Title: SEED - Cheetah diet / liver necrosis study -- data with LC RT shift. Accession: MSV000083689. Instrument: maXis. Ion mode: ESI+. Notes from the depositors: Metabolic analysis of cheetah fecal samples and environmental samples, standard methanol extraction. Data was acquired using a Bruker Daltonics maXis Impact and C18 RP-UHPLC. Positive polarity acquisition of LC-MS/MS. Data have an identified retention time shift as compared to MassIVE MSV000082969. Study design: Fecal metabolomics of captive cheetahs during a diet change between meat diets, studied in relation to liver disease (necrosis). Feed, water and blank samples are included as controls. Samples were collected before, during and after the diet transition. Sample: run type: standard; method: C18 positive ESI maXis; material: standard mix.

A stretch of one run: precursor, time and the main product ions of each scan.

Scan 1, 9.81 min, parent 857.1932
peak 209.0773 6, peak 355.0717 6, peak 357.0648 5, peak 441.3044 4, peak 855.2072 100
peak 857.2000 73

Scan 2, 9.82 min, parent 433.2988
peak 164.9849 49, peak 165.9868 11, peak 179.0008 100, peak 180.0015 24, peak 180.9799 38
peak 194.9957 80, peak 195.9952 18, peak 196.9771 20, peak 197.0115 77, peak 198.0119 15
peak 198.9905 31, peak 210.9898 31, peak 213.0067 59, peak 214.0072 10, peak 214.9857 38
peak 229.0011 75, peak 230.0024 15, peak 247.0116 17, peak 249.0803 14, peak 267.0896 20
peak 283.0834 12, peak 433.2986 27

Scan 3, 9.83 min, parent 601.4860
peak 164.9837 24, peak 179.0007 48, peak 180.0009 7, peak 180.9840 16, peak 194.9960 41
peak 196.9692 8, peak 197.0102 23, peak 198.9909 12, peak 210.9919 14, peak 213.0071 35
peak 214.9889 15, peak 215.9853 8, peak 229.0004 44, peak 230.0011 9, peak 247.0166 8
peak 263.0893 7, peak 267.0905 21, peak 268.0934 12, peak 281.1105 11, peak 283.0820 8
peak 599.4599 8, peak 601.4829 100

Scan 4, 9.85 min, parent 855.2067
peak 168.0542 3, peak 223.0593 4, peak 225.0437 4, peak 281.0511 4, peak 297.0856 5
peak 299.0625 9, peak 300.0667 4, peak 329.1612 3, peak 343.0133 3, peak 355.0681 21
peak 356.0711 7, peak 357.0732 8, peak 358.0779 3, peak 359.0189 3, peak 360.0279 7
peak 371.1018 6, peak 373.1071 7, peak 415.0362 3, peak 430.0987 6, peak 431.0818 5
peak 853.4750 3, peak 855.2073 100

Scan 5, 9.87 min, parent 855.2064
peak 90.9759 3, peak 223.0646 14, peak 266.9977 6, peak 281.0530 3, peak 283.0486 2
peak 285.0087 4, peak 299.0631 3, peak 306.1207 3, peak 355.0698 12, peak 356.0746 10
peak 357.0586 4, peak 359.0266 4, peak 360.0240 4, peak 372.1073 4, peak 429.0877 4
peak 430.0862 2, peak 447.1154 3, peak 855.2053 100

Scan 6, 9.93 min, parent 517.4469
peak 121.0130 100, peak 122.0134 21, peak 123.0399 13, peak 137.0093 72, peak 153.0045 58
peak 154.0037 9, peak 155.0191 27, peak 156.0177 8, peak 171.0147 82, peak 173.0119 11
peak 205.1073 19, peak 223.1187 17, peak 224.1182 11, peak 239.1125 20, peak 391.3053 23
peak 392.3055 13, peak 457.3930 8, peak 475.3990 34, peak 476.4051 14, peak 515.3528 8
peak 515.4056 8, peak 517.4547 13

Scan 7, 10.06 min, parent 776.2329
peak 149.0445 7, peak 167.0528 7, peak 223.0625 24, peak 225.0492 7, peak 281.0528 15
peak 285.0105 12, peak 297.0814 9, peak 299.0636 40, peak 300.0646 12, peak 301.0605 12
peak 341.0212 17, peak 342.0161 10, peak 355.0715 100, peak 356.0736 24, peak 357.0626 12
peak 359.0296 32, peak 360.0306 17, peak 361.0268 10, peak 371.1003 38, peak 372.1010 14
peak 429.0895 19, peak 430.0817 9

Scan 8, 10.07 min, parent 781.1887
peak 149.0449 2, peak 223.0633 4, peak 224.0631 2, peak 281.0515 2, peak 282.0511 3
peak 286.0100 2, peak 299.0607 3, peak 300.0624 2, peak 343.0112 2, peak 355.0674 7
peak 356.0716 4, peak 357.0678 8, peak 359.0287 4, peak 360.0274 2, peak 361.0280 4
peak 362.0252 2, peak 371.0989 3, peak 373.1001 3, peak 429.0852 2, peak 431.0854 2
peak 447.1120 2, peak 781.1878 100

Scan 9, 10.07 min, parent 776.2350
peak 149.0440 9, peak 223.0646 27, peak 225.0436 7, peak 281.0517 13, peak 285.0091 19
peak 297.0821 15, peak 299.0612 38, peak 300.0638 14, peak 301.0591 7, peak 341.0199 10
peak 355.0704 100, peak 356.0704 31, peak 357.0676 24, peak 359.0271 28, peak 360.0305 12
peak 371.1020 36, peak 372.1025 9, peak 373.0979 9, peak 429.0894 19, peak 430.0902 13
peak 431.0909 10, peak 445.1217 9

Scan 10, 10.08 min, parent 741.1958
peak 147.0653 15, peak 149.0455 35, peak 167.0556 22, peak 221.0834 21, peak 225.0415 19
peak 239.0943 33, peak 281.0521 54, peak 283.0466 11, peak 299.0614 100, peak 300.0620 31
peak 301.0608 15, peak 326.9656 13, peak 341.0190 29, peak 344.9784 12, peak 355.0718 19
peak 359.0279 50, peak 360.0284 17, peak 361.0264 14, peak 415.0353 28, peak 416.0391 13
peak 429.0880 16, peak 433.2978 27

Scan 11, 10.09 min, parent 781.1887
peak 223.0629 3, peak 267.0004 1, peak 283.0457 1, peak 285.0099 3, peak 286.0103 1
peak 287.0068 2, peak 299.0621 4, peak 300.0643 3, peak 301.0586 3, peak 343.0114 2
peak 355.0704 8, peak 356.0711 6, peak 357.0678 9, peak 358.0688 2, peak 359.0301 2
peak 360.0296 2, peak 361.0254 2, peak 371.1012 1, peak 372.1006 2, peak 373.0977 2
peak 431.0851 2, peak 781.1871 100

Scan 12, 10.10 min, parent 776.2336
peak 149.0452 8, peak 223.0634 29, peak 225.0442 10, peak 266.9991 9, peak 281.0516 18
peak 285.0096 20, peak 297.0824 10, peak 299.0619 34, peak 300.0618 8, peak 341.0168 15
peak 355.0701 100, peak 356.0705 30, peak 357.0680 18, peak 359.0294 37, peak 360.0284 10
peak 361.0298 7, peak 371.1009 31, peak 372.1016 12, peak 373.0944 7, peak 429.0904 18
peak 430.0909 7, peak 445.1227 8

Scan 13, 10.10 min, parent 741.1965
peak 147.0661 19, peak 149.0450 38, peak 167.0555 26, peak 221.0845 15, peak 225.0431 19
peak 239.0952 27, peak 281.0510 50, peak 282.0517 14, peak 285.0096 11, peak 299.0620 100
peak 300.0628 27, peak 301.0605 14, peak 341.0170 31, peak 344.9756 16, peak 355.0699 26
peak 359.0287 54, peak 360.0287 19, peak 361.0256 10, peak 415.0376 29, peak 416.0379 11
peak 417.0366 10, peak 429.0898 12

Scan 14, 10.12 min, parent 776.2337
peak 149.0450 7, peak 167.0553 7, peak 223.0637 38, peak 225.0465 8, peak 266.9989 12
peak 281.0520 21, peak 285.0127 21, peak 297.0838 7, peak 299.0616 45, peak 300.0637 11
peak 341.0207 16, peak 355.0707 100, peak 356.0717 36, peak 357.0680 21, peak 359.0298 35
peak 360.0296 11, peak 371.1016 25, peak 372.1031 13, peak 373.0961 6, peak 429.0904 20
peak 430.0904 9, peak 445.1216 7

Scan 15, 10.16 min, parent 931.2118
peak 265.1228 3, peak 355.0691 9, peak 357.0688 7, peak 361.0284 4, peak 431.0843 5
peak 929.2262 33, peak 931.2170 100

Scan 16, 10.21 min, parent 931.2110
peak 223.0637 3, peak 347.1070 3, peak 355.0691 5, peak 356.0715 4, peak 357.0664 5
peak 373.0939 4, peak 929.1187 4, peak 929.2237 43, peak 931.2120 100

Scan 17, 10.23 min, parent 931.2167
peak 225.0543 2, peak 293.1411 2, peak 300.0794 2, peak 355.0724 8, peak 356.0693 8
peak 357.0683 10, peak 358.0625 2, peak 361.0243 5, peak 362.0369 3, peak 371.0990 4
peak 372.9671 2, peak 373.1012 5, peak 374.1030 2, peak 429.0952 3, peak 430.0911 3
peak 431.0934 3, peak 432.0936 2, peak 445.1199 3, peak 929.2236 79, peak 931.2149 100

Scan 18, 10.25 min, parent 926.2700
peak 223.0643 19, peak 281.0511 12, peak 285.0119 14, peak 297.0820 11, peak 299.0623 24
peak 300.0630 7, peak 341.0188 15, peak 355.0700 100, peak 356.0706 31, peak 357.0684 24
peak 358.0669 7, peak 359.0299 31, peak 360.0291 9, peak 371.1023 48, peak 372.1019 18
peak 373.0956 9, peak 429.0901 35, peak 430.0872 13, peak 431.0886 10, peak 445.1174 14
peak 446.1181 8, peak 923.0120 9

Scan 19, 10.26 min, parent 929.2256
peak 223.0632 9, peak 281.0508 5, peak 285.0074 6, peak 297.0815 5, peak 299.0622 15
peak 300.0603 8, peak 301.0582 5, peak 341.0152 8, peak 355.0698 40, peak 356.0706 24
peak 357.0694 24, peak 358.0701 11, peak 359.0308 12, peak 360.0295 7, peak 361.0265 8
peak 371.1038 15, peak 372.1026 11, peak 373.0966 11, peak 429.0895 12, peak 430.0875 9
peak 431.0874 9, peak 929.2251 100

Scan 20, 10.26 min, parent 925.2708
peak 223.0635 19, peak 266.9986 7, peak 281.0498 11, peak 285.0085 11, peak 297.0816 9
peak 299.0616 23, peak 300.0616 9, peak 341.0194 13, peak 355.0704 100, peak 356.0699 30
peak 357.0675 24, peak 359.0290 28, peak 360.0287 10, peak 371.0997 50, peak 372.1032 17
peak 373.0971 13, peak 429.0884 32, peak 430.0905 13, peak 431.0862 9, peak 445.1171 14
peak 446.1206 8, peak 922.0087 25

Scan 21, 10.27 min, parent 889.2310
peak 147.0652 16, peak 149.0452 32, peak 167.0557 24, peak 207.0349 14, peak 221.0847 47
peak 225.0412 40, peak 239.0946 51, peak 281.0511 33, peak 285.0106 23, peak 299.0631 59
peak 300.0656 14, peak 341.0175 44, peak 342.0200 19, peak 355.0700 100, peak 356.0717 39
peak 357.0666 27, peak 359.0273 93, peak 360.0305 41, peak 361.0276 16, peak 429.0894 83
peak 430.0894 27, peak 431.0849 14

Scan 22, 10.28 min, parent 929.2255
peak 223.0638 11, peak 281.0507 7, peak 285.0102 8, peak 299.0630 15, peak 300.0635 7
peak 341.0201 8, peak 342.0181 4, peak 355.0701 44, peak 356.0709 30, peak 357.0692 25
peak 358.0691 6, peak 359.0282 17, peak 360.0289 8, peak 361.0258 10, peak 371.1024 13
peak 372.1020 10, peak 373.0966 14, peak 374.0983 5, peak 429.0894 8, peak 430.0894 12
peak 431.0883 8, peak 929.2249 100

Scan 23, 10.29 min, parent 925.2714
peak 223.0634 20, peak 281.0493 13, peak 285.0102 15, peak 297.0815 12, peak 299.0611 29
peak 300.0620 7, peak 341.0179 17, peak 355.0703 100, peak 356.0705 33, peak 357.0683 22
peak 359.0285 34, peak 360.0284 9, peak 361.0271 7, peak 371.1008 41, peak 372.1035 14
peak 373.0952 10, peak 429.0878 33, peak 430.0896 15, peak 431.0878 10, peak 445.1177 14
peak 922.0109 26, peak 923.0150 7

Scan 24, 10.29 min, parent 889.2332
peak 149.0446 22, peak 167.0548 15, peak 221.0837 27, peak 225.0434 33, peak 239.0952 49
peak 240.0957 13, peak 267.0003 12, peak 281.0521 20, peak 285.0103 13, peak 299.0626 47
peak 300.0613 13, peak 341.0191 36, peak 342.0175 12, peak 355.0696 100, peak 356.0701 32
peak 357.0677 14, peak 359.0276 59, peak 360.0295 20, peak 361.0263 14, peak 415.0367 11
peak 429.0886 55, peak 430.0902 25

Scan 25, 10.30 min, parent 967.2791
peak 149.0440 9, peak 167.0527 9, peak 221.0841 9, peak 223.0647 12, peak 239.0945 14
peak 266.9981 9, peak 281.0526 10, peak 299.0632 18, peak 341.0178 19, peak 355.0700 100
peak 356.0717 26, peak 357.0677 19, peak 358.0726 10, peak 359.0282 29, peak 360.0260 15
peak 371.1013 42, peak 372.0984 19, peak 373.0968 9, peak 416.0398 9, peak 429.0891 61
peak 430.0942 18, peak 431.0910 11

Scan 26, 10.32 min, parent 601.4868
peak 164.9870 11, peak 179.0009 59, peak 180.0015 18, peak 180.9814 30, peak 194.9965 59
peak 195.9964 16, peak 196.9743 18, peak 197.0117 53, peak 198.0104 11, peak 198.9908 27
peak 210.9904 32, peak 213.0058 48, peak 214.9855 23, peak 229.0011 52, peak 230.0013 13
peak 247.0131 11, peak 249.0795 9, peak 263.0943 9, peak 267.0901 29, peak 281.1049 17
peak 283.0870 10, peak 601.4854 100

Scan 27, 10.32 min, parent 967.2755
peak 167.0542 13, peak 222.0867 11, peak 223.0670 9, peak 225.0442 9, peak 239.0924 16
peak 281.0541 13, peak 295.0988 9, peak 299.0648 32, peak 300.0618 17, peak 341.0186 15
peak 342.0216 11, peak 355.0684 100, peak 356.0730 38, peak 357.0681 36, peak 359.0302 52
peak 371.0994 40, peak 372.1005 23, peak 373.0941 10, peak 429.0916 86, peak 430.0876 31
peak 431.0856 22, peak 445.1147 11

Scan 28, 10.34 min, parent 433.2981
peak 123.0419 11, peak 164.9852 31, peak 179.0011 100, peak 180.9810 43, peak 194.9964 57
peak 195.9960 15, peak 196.9776 10, peak 197.0120 30, peak 198.9892 22, peak 210.9906 42
peak 213.0059 43, peak 214.9846 23, peak 215.9875 9, peak 229.0005 69, peak 230.0011 16
peak 231.0045 9, peak 249.0728 11, peak 251.0810 9, peak 263.0948 10, peak 267.0918 16
peak 281.1072 10, peak 433.2990 12

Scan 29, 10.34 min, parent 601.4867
peak 164.9848 11, peak 179.0008 51, peak 180.0019 12, peak 180.9814 11, peak 181.9828 6
peak 194.9959 49, peak 197.0112 33, peak 197.0840 6, peak 198.9933 14, peak 210.9917 19
peak 213.0058 43, peak 214.9875 15, peak 229.0012 53, peak 232.9970 6, peak 247.0103 7
peak 249.0765 10, peak 267.0915 16, peak 281.1030 17, peak 283.0838 7, peak 435.2942 8
peak 599.4972 7, peak 601.4860 100

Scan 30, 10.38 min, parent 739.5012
peak 179.0018 5, peak 180.9789 5, peak 197.0174 6, peak 228.9991 8, peak 240.9786 7
peak 267.0909 10, peak 281.1074 11, peak 283.0938 5, peak 297.0983 11, peak 307.2110 9
peak 309.0833 5, peak 407.1916 5, peak 411.1890 5, peak 433.2985 100, peak 434.3027 29
peak 435.2990 16, peak 436.2981 5, peak 509.3011 6, peak 569.3798 7, peak 737.4315 5
peak 737.4991 5, peak 737.5652 5

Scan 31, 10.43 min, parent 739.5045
peak 147.1202 5, peak 193.0787 4, peak 197.0096 5, peak 213.0073 6, peak 223.1223 6
peak 229.0022 11, peak 249.0824 6, peak 263.0962 5, peak 267.0904 13, peak 281.1055 13
peak 282.1082 4, peak 284.0922 4, peak 299.0752 4, peak 409.1795 4, peak 411.1845 7
peak 433.2988 100, peak 434.3008 32, peak 435.3025 20, peak 495.2755 5, peak 579.3787 5
peak 737.4452 4, peak 737.5069 8

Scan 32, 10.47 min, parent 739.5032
peak 179.0016 15, peak 194.9970 10, peak 197.0112 11, peak 213.0065 8, peak 218.2014 5
peak 229.0022 5, peak 267.0914 9, peak 281.0757 5, peak 281.1026 18, peak 283.1036 5
peak 297.1033 7, peak 307.2126 11, peak 325.0776 7, peak 326.0838 6, peak 351.1792 5
peak 409.1627 6, peak 433.3003 100, peak 434.2990 24, peak 435.2971 14, peak 436.2997 5
peak 495.2916 7, peak 737.5071 8

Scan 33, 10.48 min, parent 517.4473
peak 121.0133 100, peak 137.0086 94, peak 138.0078 14, peak 153.0032 83, peak 155.0197 20
peak 156.0154 11, peak 171.0129 75, peak 172.0133 12, peak 205.1070 30, peak 209.0782 11
peak 221.1005 17, peak 223.1181 41, peak 239.1124 27, peak 299.0639 9, peak 373.3018 11
peak 391.3033 45, peak 392.3044 12, peak 457.3874 17, peak 475.3990 74, peak 476.4018 27
peak 477.4031 11, peak 515.3979 12

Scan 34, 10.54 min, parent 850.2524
peak 149.0443 10, peak 223.0651 21, peak 224.0642 6, peak 225.0448 7, peak 281.0519 12
peak 285.0095 9, peak 297.0818 9, peak 299.0623 22, peak 341.0156 14, peak 355.0703 100
peak 356.0688 31, peak 357.0695 20, peak 358.0692 6, peak 359.0293 24, peak 360.0276 8
peak 371.1012 40, peak 372.1041 17, peak 373.0806 6, peak 415.0385 8, peak 429.0871 20
peak 430.0910 14, peak 445.1175 12

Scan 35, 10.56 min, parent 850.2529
peak 223.0634 23, peak 225.0448 6, peak 266.9976 6, peak 281.0514 13, peak 285.0101 11
peak 297.0823 10, peak 299.0616 28, peak 300.0642 6, peak 341.0180 11, peak 355.0699 100
peak 356.0711 37, peak 357.0684 21, peak 359.0304 21, peak 360.0281 8, peak 361.0270 5
peak 371.1013 40, peak 372.1033 13, peak 373.0952 8, peak 429.0873 23, peak 430.0874 11
peak 431.0874 7, peak 445.1213 11

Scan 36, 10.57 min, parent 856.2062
peak 223.0633 10, peak 224.0666 4, peak 281.0505 4, peak 285.0100 3, peak 287.0049 3
peak 299.0618 7, peak 300.0633 5, peak 301.0623 7, peak 343.0209 4, peak 355.0702 19
peak 356.0705 13, peak 357.0685 26, peak 358.0706 9, peak 359.0282 6, peak 361.0272 8
peak 371.0985 6, peak 372.0993 8, peak 373.0963 6, peak 374.0985 5, peak 429.0882 4
peak 431.0863 6, peak 856.2050 100

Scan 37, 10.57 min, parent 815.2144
peak 147.0650 7, peak 149.0459 19, peak 167.0556 11, peak 221.0842 20, peak 225.0428 15
peak 239.0952 31, peak 240.0967 6, peak 266.9983 7, peak 281.0510 26, peak 282.0538 6
peak 285.0114 17, peak 299.0616 44, peak 300.0635 11, peak 301.0603 8, peak 341.0193 12
peak 355.0699 100, peak 356.0697 40, peak 357.0685 19, peak 359.0273 21, peak 415.0373 15
peak 416.0383 6, peak 429.0883 9

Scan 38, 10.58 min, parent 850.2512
peak 223.0637 21, peak 225.0441 6, peak 267.0001 8, peak 281.0513 14, peak 285.0098 16
peak 297.0818 10, peak 299.0628 34, peak 300.0641 9, peak 341.0195 14, peak 355.0699 100
peak 356.0716 35, peak 357.0677 21, peak 359.0282 30, peak 360.0308 10, peak 361.0265 6
peak 371.1013 40, peak 372.1020 13, peak 373.0963 10, peak 415.0377 6, peak 429.0889 26
peak 430.0915 10, peak 445.1204 11

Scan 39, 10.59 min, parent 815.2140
peak 73.0483 8, peak 147.0656 7, peak 149.0446 19, peak 167.0555 16, peak 221.0846 23
peak 222.0840 7, peak 225.0431 14, peak 239.0941 36, peak 240.0964 8, peak 266.9980 8
peak 281.0514 25, peak 285.0100 22, peak 299.0620 43, peak 300.0616 14, peak 301.0581 8
peak 341.0172 10, peak 344.9757 9, peak 355.0700 100, peak 356.0704 35, peak 357.0670 18
peak 359.0295 21, peak 415.0358 11

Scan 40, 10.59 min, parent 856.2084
peak 223.0632 9, peak 225.0557 4, peak 285.0082 4, peak 287.0107 4, peak 299.0605 7
peak 300.0610 4, peak 301.0616 5, peak 341.0175 4, peak 355.0700 23, peak 356.0705 17
peak 357.0677 23, peak 358.0668 10, peak 359.0305 7, peak 359.0659 4, peak 360.0284 5
peak 361.0271 6, peak 371.0997 7, peak 372.1007 6, peak 373.0988 6, peak 431.0911 5
peak 432.0863 4, peak 856.2065 100

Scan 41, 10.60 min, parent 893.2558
peak 149.0464 14, peak 223.0634 12, peak 225.0445 7, peak 239.0952 8, peak 281.0504 16
peak 285.0105 11, peak 299.0623 27, peak 341.0190 14, peak 342.0171 6, peak 355.0704 100
peak 356.0717 39, peak 357.0673 20, peak 359.0297 28, peak 361.0275 6, peak 371.1044 28
peak 372.1019 7, peak 373.0954 6, peak 415.0351 11, peak 429.0883 19, peak 430.0919 8
peak 431.0862 8, peak 445.1191 10

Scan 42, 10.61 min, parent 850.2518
peak 149.0450 6, peak 223.0637 19, peak 225.0426 7, peak 266.9990 8, peak 281.0517 14
peak 285.0105 16, peak 297.0815 8, peak 299.0620 29, peak 300.0623 8, peak 341.0186 13
peak 342.0173 6, peak 355.0699 100, peak 356.0709 30, peak 357.0681 18, peak 359.0292 28
peak 360.0289 11, peak 371.1007 31, peak 372.1024 12, peak 373.0934 8, peak 429.0887 22
peak 430.0902 10, peak 445.1192 10

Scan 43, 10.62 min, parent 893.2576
peak 149.0458 13, peak 221.0843 9, peak 223.0617 18, peak 225.0438 18, peak 239.0941 16
peak 267.0003 8, peak 281.0533 12, peak 285.0114 13, peak 299.0631 24, peak 300.0594 8
peak 301.0581 8, peak 341.0178 19, peak 355.0692 100, peak 356.0713 47, peak 357.0680 20
peak 359.0304 27, peak 360.0311 8, peak 371.1001 28, peak 372.0989 9, peak 415.0379 7
peak 429.0881 20, peak 430.0900 7

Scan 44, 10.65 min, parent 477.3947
peak 121.0139 25, peak 123.0436 7, peak 123.0794 6, peak 137.0097 23, peak 153.0050 36
peak 155.0204 8, peak 163.0735 6, peak 171.0137 20, peak 181.0798 12, peak 221.0995 6
peak 225.1127 88, peak 226.1161 11, peak 237.1111 7, peak 239.1112 6, peak 251.0455 9
peak 261.1543 6, peak 349.1674 7, peak 377.1758 6, peak 475.2999 9, peak 475.3445 13
peak 475.3999 9, peak 477.3938 100

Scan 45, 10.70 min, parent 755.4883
peak 123.0424 5, peak 255.1383 4, peak 256.1362 5, peak 381.2101 8, peak 406.2908 5
peak 443.2968 21, peak 444.2901 9, peak 445.2775 11, peak 446.2744 5, peak 459.2904 14
peak 460.2934 35, peak 461.3018 19, peak 471.2888 23, peak 472.2856 4, peak 487.2870 6
peak 639.4036 5, peak 654.4274 100, peak 655.4307 63, peak 656.4283 18, peak 666.4263 32
peak 667.4275 15, peak 668.4382 4

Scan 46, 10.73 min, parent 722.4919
peak 383.1442 3, peak 439.2051 15, peak 440.2071 5, peak 495.2670 77, peak 496.2711 25
peak 497.2738 4, peak 551.3293 85, peak 552.3329 30, peak 553.3365 6, peak 607.3917 82
peak 608.3947 35, peak 609.4005 8, peak 610.3943 2, peak 663.4534 55, peak 664.4572 29
peak 665.4591 5, peak 685.4377 100, peak 686.4385 28, peak 703.4427 2

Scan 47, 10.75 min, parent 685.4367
peak 685.4361 100

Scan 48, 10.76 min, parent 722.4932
peak 439.2035 18, peak 440.2072 4, peak 495.2662 81, peak 496.2678 25, peak 497.2751 7
peak 551.3281 98, peak 552.3310 33, peak 553.3362 6, peak 607.3912 85, peak 608.3954 32
peak 609.3974 9, peak 663.4536 49, peak 664.4556 24, peak 665.4578 5, peak 685.4366 100
peak 686.4399 29

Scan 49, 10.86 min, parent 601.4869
peak 164.9866 26, peak 179.0016 82, peak 180.0005 24, peak 180.9771 24, peak 194.9969 63
peak 195.9982 15, peak 197.0126 59, peak 198.0085 14, peak 198.9923 26, peak 210.9895 28
peak 213.0071 82, peak 214.9855 29, peak 215.9864 14, peak 229.0015 65, peak 230.0023 16
peak 231.0179 15, peak 247.0121 18, peak 249.0779 17, peak 267.0898 25, peak 281.1064 21
peak 283.0865 14, peak 601.4850 100

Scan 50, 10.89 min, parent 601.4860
peak 164.9844 29, peak 179.0008 82, peak 180.0020 12, peak 180.9798 27, peak 194.9968 71
peak 195.9978 13, peak 196.9778 11, peak 197.0112 53, peak 198.9904 15, peak 210.9911 40
peak 213.0063 52, peak 214.9868 35, peak 229.0006 53, peak 232.9944 12, peak 249.0774 13
peak 265.0786 10, peak 267.0909 16, peak 268.0915 15, peak 281.1057 20, peak 282.1081 11
peak 283.0885 10, peak 601.4853 100

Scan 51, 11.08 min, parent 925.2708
peak 223.0629 14, peak 225.0439 5, peak 281.0525 10, peak 285.0096 10, peak 297.0825 7
peak 299.0625 23, peak 300.0630 6, peak 341.0182 14, peak 355.0702 100, peak 356.0715 26
peak 357.0671 17, peak 359.0288 27, peak 360.0266 8, peak 361.0287 7, peak 371.1024 38
peak 372.1037 12, peak 373.0930 7, peak 429.0887 29, peak 430.0897 13, peak 431.0879 7
peak 445.1194 13, peak 922.0136 9

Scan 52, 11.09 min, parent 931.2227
peak 223.0645 3, peak 225.0619 3, peak 299.0629 3, peak 300.0623 6, peak 301.0599 3
peak 355.0695 13, peak 356.0679 8, peak 357.0710 15, peak 358.0724 10, peak 359.0277 5
peak 359.0706 3, peak 360.0345 5, peak 362.0229 3, peak 372.1013 4, peak 373.1012 8
peak 429.0924 3, peak 430.0899 4, peak 431.0893 7, peak 432.0873 5, peak 447.1211 3
peak 929.2278 100, peak 931.2242 84

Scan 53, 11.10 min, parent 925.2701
peak 223.0640 18, peak 281.0518 14, peak 285.0105 15, peak 297.0826 7, peak 299.0622 26
peak 300.0630 6, peak 341.0185 15, peak 342.0160 6, peak 355.0709 100, peak 356.0709 35
peak 357.0685 20, peak 359.0296 29, peak 360.0293 9, peak 371.1014 40, peak 372.1011 12
peak 373.0947 12, peak 429.0891 32, peak 430.0915 12, peak 431.0862 9, peak 445.1187 10
peak 446.1213 7, peak 922.0094 9

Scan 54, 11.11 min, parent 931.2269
peak 283.0538 4, peak 299.0666 3, peak 300.0625 3, peak 301.0571 4, peak 355.0701 9
peak 356.0711 10, peak 357.0680 14, peak 358.0657 7, peak 359.0279 5, peak 359.0686 3
peak 360.0333 3, peak 361.0306 6, peak 371.1031 3, peak 372.1009 5, peak 373.0980 5
peak 374.1006 3, peak 429.0862 3, peak 431.0842 6, peak 432.0872 3, peak 447.1193 3
peak 929.2243 100, peak 931.2257 78

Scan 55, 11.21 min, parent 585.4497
peak 123.0421 3, peak 125.0171 2, peak 195.0989 3, peak 197.0800 4, peak 211.0958 2
peak 237.1115 2, peak 253.1063 2, peak 281.1364 2, peak 311.2953 2, peak 323.1362 4
peak 529.3853 4, peak 530.4083 3, peak 531.3863 2, peak 582.3693 7, peak 583.3046 2
peak 583.4132 3, peak 583.4995 2, peak 585.4473 100

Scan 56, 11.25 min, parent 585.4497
peak 121.0613 2, peak 123.0375 1, peak 181.0831 2, peak 209.0791 2, peak 297.1286 1
peak 323.1463 2, peak 333.1705 2, peak 529.3898 7, peak 558.0217 1, peak 582.3691 5
peak 583.3172 2, peak 583.3644 2, peak 583.4517 2, peak 585.4490 100

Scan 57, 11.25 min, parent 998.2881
peak 223.0638 17, peak 281.0520 13, peak 285.0101 8, peak 297.0820 10, peak 299.0626 20
peak 300.0665 9, peak 341.0175 13, peak 355.0693 100, peak 356.0700 30, peak 357.0649 19
peak 359.0279 28, peak 360.0263 10, peak 361.0270 9, peak 371.1024 48, peak 372.1000 20
peak 373.0972 11, peak 429.0896 31, peak 430.0900 14, peak 431.0904 7, peak 445.1172 18
peak 446.1223 9, peak 503.1074 7

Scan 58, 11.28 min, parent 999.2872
peak 223.0670 12, peak 281.0489 16, peak 285.0100 16, peak 297.0870 8, peak 299.0610 21
peak 300.0600 8, peak 341.0180 13, peak 355.0692 100, peak 356.0704 37, peak 357.0690 21
peak 359.0273 28, peak 360.0314 8, peak 371.1007 36, peak 372.1012 18, peak 373.0936 10
peak 415.0320 7, peak 429.0900 36, peak 430.0932 10, peak 445.1206 16, peak 446.1194 10
peak 447.1183 6, peak 503.1049 6

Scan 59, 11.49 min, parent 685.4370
peak 685.4363 100

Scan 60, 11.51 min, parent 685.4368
peak 685.4370 100

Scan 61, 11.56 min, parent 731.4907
peak 686.4408 30, peak 687.4441 100, peak 688.4479 21, peak 689.4445 3

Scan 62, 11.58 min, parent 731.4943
peak 123.0422 2, peak 495.2680 2, peak 551.3305 2, peak 686.4372 25, peak 687.4446 100
peak 688.4482 23, peak 689.4659 3, peak 728.4727 2

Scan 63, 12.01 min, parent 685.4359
peak 123.0428 5, peak 158.9640 5, peak 181.0816 5, peak 226.9493 7, peak 235.1303 4
peak 683.4310 6, peak 683.6356 5, peak 685.4362 100

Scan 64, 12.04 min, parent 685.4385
peak 123.0424 9, peak 132.9857 5, peak 158.9654 4, peak 167.0600 4, peak 191.0280 5
peak 216.9205 6, peak 267.1196 7, peak 683.4367 10, peak 683.6313 9, peak 685.4357 100
